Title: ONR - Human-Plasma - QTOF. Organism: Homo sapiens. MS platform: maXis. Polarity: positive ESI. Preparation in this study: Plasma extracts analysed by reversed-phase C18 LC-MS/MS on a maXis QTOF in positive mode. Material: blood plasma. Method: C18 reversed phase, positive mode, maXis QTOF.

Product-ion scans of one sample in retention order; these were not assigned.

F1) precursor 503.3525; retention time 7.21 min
mz,intensity
128.953,23
289.178,31
467.298,273
468.301,76
501.255,24
503.355,999

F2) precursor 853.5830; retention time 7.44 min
mz,intensity
851.039,53
853.584,999

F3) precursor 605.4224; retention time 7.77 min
mz,intensity
544.151,17
605.424,999

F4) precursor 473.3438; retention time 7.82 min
mz,intensity
135.117,26
140.037,115
473.345,999

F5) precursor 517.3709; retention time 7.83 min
mz,intensity
343.218,191
446.229,115
447.230,51
481.287,41
515.352,52
517.370,999

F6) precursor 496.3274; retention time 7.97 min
mz,intensity
95.086,64
149.095,39
225.077,37
343.223,56
493.267,77
493.309,51
494.282,80
496.328,999

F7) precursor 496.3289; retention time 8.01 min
mz,intensity
433.257,80
493.281,74
494.279,84
496.330,999

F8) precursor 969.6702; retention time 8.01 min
mz,intensity
140.067,55
969.669,999

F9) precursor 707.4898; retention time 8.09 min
mz,intensity
425.220,21
471.236,25
707.491,999

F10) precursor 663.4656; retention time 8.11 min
mz,intensity
82.945,17
136.060,14
311.297,42
343.219,23
425.284,14
663.466,999

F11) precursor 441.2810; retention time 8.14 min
mz,intensity
343.222,16
441.282,999

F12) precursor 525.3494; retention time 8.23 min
mz,intensity
273.177,19
343.221,22
361.227,21
449.282,34
450.291,22
487.331,19
522.597,30
523.243,26
525.349,999

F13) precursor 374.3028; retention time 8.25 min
mz,intensity
80.947,75
120.079,117
166.081,26
283.260,29
374.302,999

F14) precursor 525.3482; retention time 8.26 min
mz,intensity
273.180,81
274.181,28
283.266,25
311.290,23
319.107,23
361.233,111
374.232,27
375.163,23
449.285,37
450.294,55
469.328,81
470.333,28
487.255,25
487.334,89
522.599,57
523.597,33
525.350,999

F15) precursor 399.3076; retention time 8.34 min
mz,intensity
311.296,999
312.299,267
399.306,434

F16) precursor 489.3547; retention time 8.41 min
mz,intensity
138.907,44
151.148,41
263.044,230
319.108,563
320.111,77
375.173,592
376.172,225
377.168,42
431.227,81
432.236,44
487.344,83
489.355,999

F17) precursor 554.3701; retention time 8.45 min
mz,intensity
361.233,29
551.358,23
551.630,61
552.643,27
554.373,999

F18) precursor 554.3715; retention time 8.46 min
mz,intensity
138.907,13
389.245,14
519.314,14
551.631,94
552.347,12
552.633,28
554.371,999

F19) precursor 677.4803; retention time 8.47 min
mz,intensity
349.267,36
350.253,37
675.397,59
677.481,999

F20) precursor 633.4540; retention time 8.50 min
mz,intensity
353.265,106
519.262,74
631.446,48
633.454,999

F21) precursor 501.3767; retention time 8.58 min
mz,intensity
498.282,38
499.325,25
501.377,999

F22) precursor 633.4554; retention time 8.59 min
mz,intensity
343.220,188
345.238,193
346.239,48
519.260,82
631.455,59
633.455,999

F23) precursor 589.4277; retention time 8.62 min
mz,intensity
345.238,54
519.263,72
586.048,77
587.547,328
589.429,999

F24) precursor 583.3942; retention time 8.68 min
mz,intensity
128.955,17
583.392,999

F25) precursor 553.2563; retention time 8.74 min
mz,intensity
109.102,26
361.231,28
419.187,86
471.362,25
550.628,515
551.337,75
551.633,190
553.258,999

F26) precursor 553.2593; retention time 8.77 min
mz,intensity
95.086,54
298.346,65
361.237,172
550.630,999
551.629,418
553.258,687

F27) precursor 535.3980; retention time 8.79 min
mz,intensity
80.948,59
119.085,57
219.135,54
234.903,50
282.278,49
339.249,999
340.253,223
533.383,95
535.394,194

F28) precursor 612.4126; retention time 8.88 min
mz,intensity
80.948,59
283.261,51
609.341,169
610.341,88
612.413,999

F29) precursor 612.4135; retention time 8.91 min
mz,intensity
149.132,20
283.262,30
609.341,68
610.339,41
610.576,20
612.413,999

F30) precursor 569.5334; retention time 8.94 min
mz,intensity
99.062,43
113.078,40
117.036,22
117.072,24
131.087,19
145.103,17
147.081,21
239.236,20
299.240,22
313.290,33
317.250,76
318.252,25
331.305,21
551.523,245
552.525,113
553.524,30
567.397,16
569.533,999

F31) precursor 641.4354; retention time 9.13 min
mz,intensity
137.007,20
171.012,21
184.889,19
216.916,14
283.262,83
307.080,18
311.296,27
391.309,16
607.396,22
639.471,19
641.435,999

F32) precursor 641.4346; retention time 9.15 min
mz,intensity
80.950,12
82.945,10
283.267,45
284.270,15
311.292,35
447.302,13
505.332,10
607.387,10
641.435,999

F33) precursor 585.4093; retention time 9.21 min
mz,intensity
283.262,44
287.157,115
305.168,44
361.233,999
362.236,246
558.026,67
567.401,53
583.400,59
583.549,107
585.407,143

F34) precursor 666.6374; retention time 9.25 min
mz,intensity
140.067,58
196.866,50
300.810,65
311.295,999
312.297,249
391.308,77
607.394,185
666.638,251

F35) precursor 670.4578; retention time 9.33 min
mz,intensity
80.947,29
128.952,25
311.295,158
312.295,95
667.337,23
667.641,61
670.456,999

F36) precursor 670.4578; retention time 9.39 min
mz,intensity
80.948,11
184.892,13
283.266,9
311.297,75
312.300,37
313.201,11
666.637,14
667.645,20
668.643,17
670.457,999

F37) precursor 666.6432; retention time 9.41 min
mz,intensity
121.012,82
153.003,81
283.263,159
311.296,999
312.302,207
666.640,254

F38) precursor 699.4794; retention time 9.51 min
mz,intensity
138.907,51
140.068,59
242.845,57
697.475,63
699.475,999

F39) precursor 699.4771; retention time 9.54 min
mz,intensity
171.101,40
209.072,35
311.295,31
325.177,31
415.281,32
696.465,30
697.386,30
699.478,999

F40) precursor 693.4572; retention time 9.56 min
mz,intensity
125.096,27
181.081,15
211.094,79
227.122,21
311.299,26
329.239,21
437.216,101
438.215,15
483.381,15
505.351,114
506.360,35
507.360,14
633.153,20
690.461,13
691.362,15
691.440,61
693.456,999

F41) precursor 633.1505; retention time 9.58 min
mz,intensity
207.030,17
223.066,34
224.063,30
225.054,18
281.050,22
283.051,13
285.015,23
287.010,19
299.063,18
300.066,14
301.060,14
355.071,35
356.071,36
357.067,100
358.067,17
361.028,12
373.100,15
633.149,999

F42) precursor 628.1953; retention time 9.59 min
mz,intensity
73.047,154
207.032,94
223.063,485
225.041,218
266.999,272
268.000,86
281.050,276
285.008,354
297.082,87
299.061,293
300.061,111
341.018,172
355.070,999
356.070,265
357.068,181
359.028,187
371.100,201
429.089,119

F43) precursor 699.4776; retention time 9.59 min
mz,intensity
311.296,14
355.306,27
384.326,121
385.327,21
401.352,101
402.356,22
665.594,50
666.599,41
699.477,999

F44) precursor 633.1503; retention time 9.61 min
mz,intensity
80.946,18
140.903,15
223.062,53
224.061,28
266.999,23
281.050,18
283.046,23
285.010,20
299.061,23
301.065,30
311.294,15
355.070,30
356.069,49
357.066,70
358.064,15
371.116,15
373.100,23
633.151,999

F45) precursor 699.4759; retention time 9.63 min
mz,intensity
355.295,45
384.327,448
385.331,130
401.350,181
402.354,55
661.448,26
665.602,173
666.594,55
699.478,999

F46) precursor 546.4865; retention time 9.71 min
mz,intensity
184.887,285
242.845,129
298.347,134
494.006,170
543.406,134
546.491,999

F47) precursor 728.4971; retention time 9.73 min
mz,intensity
300.805,43
342.765,60
728.499,999

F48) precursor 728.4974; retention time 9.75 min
mz,intensity
244.844,23
284.818,28
342.776,19
685.434,21
728.500,999

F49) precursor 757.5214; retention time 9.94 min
mz,intensity
256.823,51
258.822,31
284.809,33
402.717,37
446.727,41
729.499,34
757.520,999

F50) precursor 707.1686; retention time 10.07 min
mz,intensity
207.033,14
223.065,33
224.066,14
225.057,23
267.002,16
285.009,26
287.011,14
299.059,30
300.063,20
301.059,25
343.017,26
355.068,50
356.067,30
357.068,50
361.026,17
373.094,14
431.090,15
707.169,999

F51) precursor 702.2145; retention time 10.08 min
mz,intensity
223.064,416
224.066,77
266.998,165
281.050,280
285.009,178
297.083,98
299.064,269
300.060,95
341.017,280
355.071,999
356.071,260
357.068,197
359.029,203
360.032,80
371.102,212
372.101,74
429.088,168
430.088,96

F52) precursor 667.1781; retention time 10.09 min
mz,intensity
73.047,170
147.066,149
149.044,223
221.085,266
225.044,239
239.097,211
266.999,180
281.048,181
285.008,226
311.293,478
341.018,793
342.019,194
343.009,166
355.069,287
359.028,999
360.029,268
361.026,217
429.086,216

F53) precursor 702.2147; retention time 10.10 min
mz,intensity
73.046,94
149.043,123
223.064,392
224.064,102
266.998,152
281.052,247
285.009,190
299.063,398
300.061,102
341.018,262
342.017,100
355.070,999
356.069,211
357.069,169
359.029,283
371.101,218
429.091,272
430.090,102

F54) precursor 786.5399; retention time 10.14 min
mz,intensity
284.813,185
402.724,48
786.539,999

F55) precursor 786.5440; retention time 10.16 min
mz,intensity
80.948,57
190.902,126
284.816,166
342.772,55
400.736,67
786.541,999

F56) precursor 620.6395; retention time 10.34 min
mz,intensity
269.938,39
289.944,62
290.926,45
331.955,94
333.949,44
351.960,70
353.955,51
393.971,200
395.968,40
413.977,140
415.972,128
455.988,184
457.982,60
475.995,217
477.989,383
540.007,999
541.009,108
558.017,286

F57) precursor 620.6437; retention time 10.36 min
mz,intensity
289.943,64
290.927,58
291.937,44
331.955,100
351.961,74
391.973,38
393.971,195
395.966,39
413.977,154
415.972,151
455.988,193
457.983,51
475.994,215
477.990,387
478.986,40
540.007,999
541.009,107
558.017,326

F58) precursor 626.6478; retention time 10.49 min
mz,intensity
190.901,53
456.985,35
478.987,45
540.006,39
541.008,150
542.013,48
559.018,47
560.018,32
622.032,37
623.032,999
624.034,682
625.038,94

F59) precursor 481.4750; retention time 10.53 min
mz,intensity
80.947,57
109.101,53
184.888,43
196.866,38
198.186,82
225.232,115
226.215,744
227.219,148
243.242,110
281.298,65
282.280,999
283.283,115
299.309,119
310.309,115

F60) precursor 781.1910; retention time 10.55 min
mz,intensity
80.947,17
223.066,23
224.062,20
225.051,20
281.049,38
287.010,22
300.061,24
301.062,26
341.017,17
343.015,20
355.071,72
356.072,57
357.066,66
358.064,21
372.105,18
373.097,23
431.087,28
781.189,999

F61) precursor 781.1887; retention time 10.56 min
mz,intensity
223.063,29
281.053,22
284.813,26
285.008,23
287.009,25
299.061,36
300.059,26
341.018,27
342.017,27
355.068,85
356.071,66
357.070,84
359.026,20
360.025,22
361.030,29
371.100,31
373.103,28
781.190,999

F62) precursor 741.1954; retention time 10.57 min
mz,intensity
147.066,328
149.044,580
167.054,194
207.032,189
221.084,358
225.042,203
239.096,313
281.050,950
282.053,279
299.060,999
300.062,265
341.017,541
355.070,233
356.071,189
359.028,612
415.036,427
416.037,163
429.087,168

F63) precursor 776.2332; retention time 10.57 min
mz,intensity
73.047,87
149.044,108
223.064,247
225.060,69
266.997,99
281.051,280
285.008,218
297.082,104
299.062,297
341.017,185
342.020,72
355.071,999
356.071,405
357.067,176
359.028,226
371.100,279
372.101,96
429.087,142

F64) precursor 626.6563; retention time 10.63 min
mz,intensity
190.902,42
393.972,36
477.000,38
477.989,39
478.991,47
540.007,60
541.010,135
542.013,80
559.019,63
623.033,999
624.034,670
625.035,75

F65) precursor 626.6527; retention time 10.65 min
mz,intensity
190.902,41
477.992,50
478.997,43
541.008,128
559.028,49
622.024,34
623.033,999
624.035,737
625.040,69

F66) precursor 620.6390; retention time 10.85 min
mz,intensity
269.937,36
289.944,56
290.928,38
331.954,105
351.961,65
393.972,201
395.969,39
413.976,133
415.973,133
455.989,182
457.983,70
475.994,242
477.990,380
478.986,46
540.007,999
541.009,120
558.015,334
559.018,37

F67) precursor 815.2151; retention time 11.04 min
mz,intensity
147.064,156
149.046,263
221.083,325
225.043,151
239.094,300
267.000,133
281.050,297
285.012,252
299.062,424
300.062,132
341.019,127
355.068,999
356.071,326
357.068,203
359.026,222
360.033,121
400.987,124
415.035,263

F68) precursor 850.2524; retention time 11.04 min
mz,intensity
149.044,160
223.064,191
267.001,96
281.053,174
285.010,153
297.083,90
299.059,280
341.018,211
355.070,999
356.071,486
357.069,231
359.027,167
360.025,83
371.104,278
372.102,115
373.100,112
429.089,234
445.121,142

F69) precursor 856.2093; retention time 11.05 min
mz,intensity
190.902,145
268.000,50
281.051,49
299.065,81
300.059,49
341.021,52
343.015,66
355.067,121
356.071,209
357.071,279
358.063,106
359.061,59
360.026,81
361.028,57
373.103,94
374.100,76
447.115,86
856.209,999

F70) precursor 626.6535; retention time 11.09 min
mz,intensity
190.901,46
393.973,33
477.988,42
478.999,42
479.997,31
540.004,42
541.008,169
542.016,60
559.014,34
622.029,32
623.032,999
624.034,616
625.033,70

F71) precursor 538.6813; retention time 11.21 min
mz,intensity
189.004,56
190.902,79
254.250,54
281.294,68
282.279,999
283.281,341
299.306,229
318.790,332
336.796,67
363.791,260
379.783,77
381.799,199
408.787,136
426.798,129
453.784,96

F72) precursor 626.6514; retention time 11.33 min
mz,intensity
190.904,48
332.957,32
393.968,34
394.969,35
414.979,32
476.996,43
477.992,51
478.988,58
540.002,65
541.010,124
542.008,94
559.017,38
560.022,32
622.027,32
623.031,999
624.033,684
625.039,115

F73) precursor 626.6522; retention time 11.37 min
mz,intensity
190.899,48
331.952,34
393.972,38
415.980,31
456.988,40
477.009,33
477.991,41
478.988,44
541.011,170
542.008,75
559.016,43
622.026,51
623.031,999
624.034,765
625.035,93

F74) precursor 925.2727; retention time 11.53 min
mz,intensity
223.064,157
281.053,196
285.006,159
299.061,190
341.015,170
355.069,999
356.071,400
357.066,142
359.022,187
361.028,81
371.101,366
372.099,193
373.095,116
429.088,300
430.087,102
431.086,89
445.120,127
922.015,93
